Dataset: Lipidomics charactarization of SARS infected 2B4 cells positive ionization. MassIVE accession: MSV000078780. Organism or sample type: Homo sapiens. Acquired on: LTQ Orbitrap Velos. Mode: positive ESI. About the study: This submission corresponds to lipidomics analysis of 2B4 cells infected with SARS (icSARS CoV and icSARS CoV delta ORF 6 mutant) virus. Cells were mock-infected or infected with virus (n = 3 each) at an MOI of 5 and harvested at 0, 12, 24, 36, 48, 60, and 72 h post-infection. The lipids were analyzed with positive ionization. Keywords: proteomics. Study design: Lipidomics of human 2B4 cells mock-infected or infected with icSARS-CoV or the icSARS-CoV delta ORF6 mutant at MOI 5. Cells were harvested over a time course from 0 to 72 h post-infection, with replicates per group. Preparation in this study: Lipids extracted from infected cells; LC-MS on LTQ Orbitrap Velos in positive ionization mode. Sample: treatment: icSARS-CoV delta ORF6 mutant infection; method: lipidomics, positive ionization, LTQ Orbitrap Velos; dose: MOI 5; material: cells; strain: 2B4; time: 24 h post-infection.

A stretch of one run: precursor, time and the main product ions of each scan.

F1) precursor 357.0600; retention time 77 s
up to 10% | 115.0689 135.1006 199.1165 203.0729 207.0306 227.0872 237.1884 245.2283 248.1029 265.1802 271.1328 281.7642 283.2643 285.1051 286.3573 287.0832 295.1385 299.0757 300.1869 301.1015 311.0545 312.3238 313.1046 325.8406 327.0719 328.2526 348.0908
10 to 30% | 267.9652 297.2094 321.2650 338.2805 340.0558 341.0053
30 to 70% | 267.1266
over 70% | 268.9433 339.1462

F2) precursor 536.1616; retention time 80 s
up to 10% | 221.0822 223.0620 225.0410 239.0928 326.9640 341.0155 520.9136
10 to 30% | 167.0540 344.9734 359.0254
30 to 70% | 149.0436 281.0489 415.0329
over 70% | 299.0593

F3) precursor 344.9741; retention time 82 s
up to 10% | 233.0754 301.2323 303.1156 309.2504 315.0914 328.0769
10 to 30% | 326.1245 328.9906
over 70% | 327.1266

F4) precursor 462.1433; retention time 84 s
up to 10% | 402.1045 418.3132 429.1684 443.3147 446.1734 456.3897
10 to 30% | 444.1942
over 70% | 445.0906

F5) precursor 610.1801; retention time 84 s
up to 10% | 91.0568 167.0541 225.0413 344.9736 400.9813 415.0324 418.9909 425.3239
10 to 30% | 149.0438 221.0825 239.0930 281.0492 299.0594
30 to 70% | 285.0074
over 70% | 355.0668

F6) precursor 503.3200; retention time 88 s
up to 10% | 100.0145 118.9208 149.8681 149.9219 189.0755 297.9695 312.7043 334.8391 362.2734 395.0559 409.1043 426.4446 431.3349 475.0925
10 to 30% | 121.0274 149.0439 281.0481 299.0600 344.9726 411.0589 415.0366 485.1190 486.1051
over 70% | 108.0437

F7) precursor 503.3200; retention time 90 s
up to 10% | 265.1470 299.0373 309.2706 405.1904 407.0172 411.0997 422.9311 429.1638 431.3528 442.1518 460.3435 461.2731 468.3819 472.1881 473.2660 481.4042 497.0599
10 to 30% | 221.1185 341.0757 377.1458 443.1920 459.2385 466.8248 482.4516 484.5554 487.1568 489.7141 491.9459 494.1273
30 to 70% | 362.2123 415.0488 416.2198 494.9450
over 70% | 281.0269 485.2457 486.2690

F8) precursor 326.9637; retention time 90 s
up to 10% | 95.0848 120.0473 153.0694 229.0986 233.0343 250.9957 251.0447 267.0670 268.9783 285.0083 297.0059 308.0594 311.9427
10 to 30% | 174.9909
30 to 70% | 98.9835
over 70% | 326.9605

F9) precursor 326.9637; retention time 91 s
up to 10% | 133.0629 177.1068 221.1018 239.1382 253.1722 265.2078 267.1913 281.2278 283.1025 297.0366 308.2925 310.1777 317.8354
10 to 30% | 174.9518
30 to 70% | 309.1439
over 70% | 250.9494

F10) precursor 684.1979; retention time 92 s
up to 10% | 106.0744 167.0541 196.0775 201.9191 207.8864 223.1717 227.0214 266.9969 310.9231 347.7757 385.3792 388.2538 400.9848 418.9955 473.6577 492.4371 534.4214 548.9569
10 to 30% | 91.0572 239.0923 281.0474 299.0585 355.0683
30 to 70% | 149.0436 221.0825 225.0412 285.0076 341.0158
over 70% | 359.0256

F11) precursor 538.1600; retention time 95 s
up to 10% | 150.0431 225.0537 279.2261 328.9633 339.2895 343.0139 345.9775 359.0256 360.0262 411.6501 415.0398 462.9240 478.9681 502.0539 520.0240 521.0593
10 to 30% | 151.0405 167.0540 184.0720 221.0822 223.0637 282.0497 344.9727 353.2646 361.0232 460.9471
30 to 70% | 281.0488 283.0460 300.0599 346.9708 417.0317 521.9124 522.9128
over 70% | 149.0436 299.0595 301.0563

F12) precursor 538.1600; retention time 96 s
up to 10% | 280.9821 282.0938 283.0807 339.3471 353.2483 433.2801 493.3298 503.8180 519.4042 521.8744 522.9677 528.8707 529.9802
30 to 70% | 505.0890 520.3068
over 70% | 521.1336

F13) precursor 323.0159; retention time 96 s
up to 10% | 98.9834 175.0011 251.0324 279.0243 295.0221 305.0254
10 to 30% | 304.0219
over 70% | 323.0161

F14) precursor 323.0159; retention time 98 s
up to 10% | 147.1605 162.9645 175.1479 176.0543 189.0568 193.1214 202.1785 209.0355 219.1710 223.1288 225.0899 231.2822 233.1437 234.0649 235.2862 237.2405 245.1428 257.2281 261.2259 263.2877 265.1437 267.1002 270.2693 277.0959 279.0791 280.1664 281.0760 287.2368 295.2350 296.2131
10 to 30% | 211.0581 288.0119 300.9291 306.1826
30 to 70% | 304.1422
over 70% | 305.1970

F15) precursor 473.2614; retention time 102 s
up to 10% | 135.0716 245.1702 249.1114 267.0829 328.2197 333.0911 341.1916 342.2398 373.3414 375.2245 381.0246 386.2903 397.3023 400.2953 401.2381 402.1574 404.2421 411.1980 415.3061 416.3470 417.2934 427.3880 432.0252 437.2953 443.3708 445.3879 457.1603 465.1175
10 to 30% | 413.1417 428.7321 429.3728 431.1406 438.1578 456.2240
30 to 70% | 464.2799
over 70% | 455.2094

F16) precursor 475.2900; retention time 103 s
up to 10% | 415.2487 431.1873 458.3168 459.1123
10 to 30% | 363.1126 416.1862 457.2948
over 70% | 419.2311

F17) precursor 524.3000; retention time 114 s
up to 10% | 184.1840 342.6700 365.2344 383.3679 419.2578 426.4532 437.3596 464.1965 478.3711 480.2449 481.2672 489.1946 493.5633 514.9872
10 to 30% | 507.3188
30 to 70% | 339.3013
over 70% | 506.2745

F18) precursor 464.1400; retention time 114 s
10 to 30% | 123.0547 128.1545 144.1072 203.9748 209.8866 360.0250 394.9196
30 to 70% | 445.9989
over 70% | 404.9372

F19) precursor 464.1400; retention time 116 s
up to 10% | 226.2420 346.2806 347.2902 357.3537 387.0433 390.4059 401.6700 403.4334 404.1593 405.0963 407.1113 415.3180 418.3357 420.1113 421.0376 429.4209 431.1701 436.3132 442.6630 452.3431 456.2234 457.7633
10 to 30% | 197.0307 434.1318 455.0864 458.7362
over 70% | 446.2409 447.1356

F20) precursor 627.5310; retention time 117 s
up to 10% | 223.1146 267.2050 269.2386 287.2733 342.3773 343.3556 395.3689 398.9967 442.3881 468.4450 470.3690 474.5417 495.1635 497.3267 511.8207 529.5080 547.1809 553.4760 556.4726 561.9694 583.2114 591.2600 592.2632 593.4118 597.4713 601.3076 604.8757 605.7870 611.2094 617.1218 618.5401 619.2681
10 to 30% | 609.2684 610.3116 615.7851
over 70% | 341.2766

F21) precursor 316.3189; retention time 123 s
up to 10% | 88.0898 130.0119 133.0492 149.0799 156.9507 158.1658 188.1104 198.1263 200.1246 202.1140 203.1353 211.0791 213.1248 214.1185 216.2719 217.0210 227.0850 241.1820 245.0522 253.2838 255.2845 256.0338 257.1554 271.2068 274.8459 280.1984 281.2113 286.1841 288.2632 289.0945 299.9542
10 to 30% | 229.1199 242.1310 270.2500
30 to 70% | 299.0764
over 70% | 298.0775

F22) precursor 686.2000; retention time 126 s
up to 10% | 280.9904 283.1552 331.1360 341.0361 342.0221 355.1212 447.2216 501.3979 505.1831 530.3317 551.1475 599.4000 626.4140 639.4254 642.4526 650.3807 651.3604 657.3805 658.3090 659.8553 661.1995 664.3173 677.3521 680.6127
10 to 30% | 342.9798 356.1585 588.4268 662.6176 669.1971 674.8245
30 to 70% | 357.0671 429.0979 430.1152 668.2806 674.1814
over 70% | 431.0753

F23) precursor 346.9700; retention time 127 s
up to 10% | 109.0467 129.1301 130.9909 186.9140 205.1633 239.0804 254.0437 269.9764 311.0387 329.7868
10 to 30% | 329.0478
over 70% | 108.0437

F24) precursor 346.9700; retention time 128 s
up to 10% | 108.0456 151.1375 155.0699 230.8263 239.0095 260.2654 275.2596 285.3506 287.0971 291.1010 301.3339 311.2729 319.1026 330.1366 330.9964
10 to 30% | 303.1830 328.3579
over 70% | 329.0868

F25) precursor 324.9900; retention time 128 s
30 to 70% | 95.0848 165.0865 246.8044 252.0372 307.1105 309.9609
over 70% | 269.1291 296.0256 297.0077

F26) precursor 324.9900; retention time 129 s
up to 10% | 121.0902 151.1698 165.1852 177.1040 179.1373 199.1329 209.1031 211.0178 225.1168 238.0636 243.0723 245.1300 250.1704 251.1885 253.1423 265.2572 267.1909 268.0961 272.1265 272.9460 281.1396 282.1305 283.2595 291.3579 293.2641 298.0436 308.9569 310.1101
10 to 30% | 255.2200 269.1431 279.2583 289.1831 290.1673 297.1610 308.1577
over 70% | 307.1492

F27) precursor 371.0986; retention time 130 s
up to 10% | 149.0440 266.9959 268.9767 281.0497 299.0593
10 to 30% | 91.0568
30 to 70% | 355.0675
over 70% | 285.0076

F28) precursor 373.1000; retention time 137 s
up to 10% | 111.0438 128.8433 195.1336 325.2070
10 to 30% | 91.0568 187.0951 283.2582 285.0081 286.0085
30 to 70% | 357.0652
over 70% | 287.0045

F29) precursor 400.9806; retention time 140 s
up to 10% | 151.0576 191.0870 199.0891 218.1949 221.1001 226.9879 269.2680 274.1148 284.3045 304.8839 311.1655 322.7977 326.3975 331.2356 338.3926 341.1852 345.2270 355.3351 356.2693 362.3512 371.7470 373.2039 379.2456
10 to 30% | 201.1992 283.2839 299.2413 300.1451 301.1790 327.0971 329.1700 357.2134 365.1771 382.2256
30 to 70% | 384.1641 385.9868
over 70% | 383.2169

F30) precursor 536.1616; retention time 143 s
up to 10% | 221.0826 223.0622 225.0421 239.0929 326.9630 341.0158
10 to 30% | 167.0543 344.9741 359.0258 520.9146
30 to 70% | 149.0438 281.0493 415.0334
over 70% | 299.0597

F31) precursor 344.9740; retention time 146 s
up to 10% | 233.0604 271.2511 303.1421 309.1544 313.3021 314.3409 317.0641 336.0528 337.0337
10 to 30% | 326.1545 329.0913
over 70% | 327.1317

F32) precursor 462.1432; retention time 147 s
up to 10% | 387.0976 390.2154 400.2144 402.0781 415.8881 417.2621 418.2272 427.2910 431.1206 432.1821 439.9687 452.5345 453.4679 455.9782
30 to 70% | 444.2500
over 70% | 445.0986

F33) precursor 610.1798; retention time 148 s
up to 10% | 91.0568 167.0542 184.0715 344.9731 359.0283 415.0341 418.9923 425.3239
10 to 30% | 149.0438 221.0827 239.0929 281.0492 299.0595 400.9824
30 to 70% | 285.0076
over 70% | 355.0670

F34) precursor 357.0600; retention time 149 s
up to 10% | 93.0533 268.9937 270.9738 341.0314
10 to 30% | 91.0568 108.0436 285.0076 286.0070
over 70% | 287.0043 357.0643

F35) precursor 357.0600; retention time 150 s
up to 10% | 115.0550 197.2292 198.9534 205.1240 206.9693 259.0201 265.2847 270.1202 283.2015 284.2069 285.2105 286.2185 287.0045 295.0898 299.1155 300.2370 301.1931 314.1550 315.2982 321.3438 325.1248 329.2993 334.9672 348.7484
10 to 30% | 227.1110 245.2285 267.9967 297.0871 313.1841 327.1163 341.0957 347.7799
30 to 70% | 267.0530 340.1451
over 70% | 268.9821 339.2477

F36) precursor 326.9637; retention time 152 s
up to 10% | 120.0470 123.1159 133.0847 153.0684 233.0352 250.9955 251.0441 267.0648 285.0082 308.0619 309.0664 311.9369
10 to 30% | 174.9909
30 to 70% | 98.9836
over 70% | 326.9609

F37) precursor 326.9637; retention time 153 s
up to 10% | 133.0574 175.0228 177.1414 221.0965 239.1991 267.2508 271.1312 308.2512 310.1326 318.2163
10 to 30% | 309.2231
over 70% | 250.9539

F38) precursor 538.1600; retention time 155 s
up to 10% | 91.0568 150.0425 168.0521 184.0698 200.8988 213.1609 215.7840 225.0417 239.0937 284.0278 328.9634 361.7112 393.8188 461.9511 480.9539 492.0781 520.0871
10 to 30% | 151.0404 221.0826 223.0649 282.0501 344.9734 345.9726 361.0229 417.0291 460.9480 522.9110
30 to 70% | 167.0543 281.0490 283.0465 300.0596 346.9711 521.9131
over 70% | 149.0437 299.0596 301.0569

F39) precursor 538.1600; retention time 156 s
up to 10% | 281.0612 282.0798 353.2283 433.2580 504.3488 519.2370 522.0604 523.0611
10 to 30% | 283.0984 520.1717
30 to 70% | 505.1211
over 70% | 521.1432

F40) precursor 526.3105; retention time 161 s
up to 10% | 421.3063 481.5421 482.2854 483.1623 507.1780 510.1967 517.1442
10 to 30% | 341.3258 385.2961 509.1548 517.7488
over 70% | 508.3224
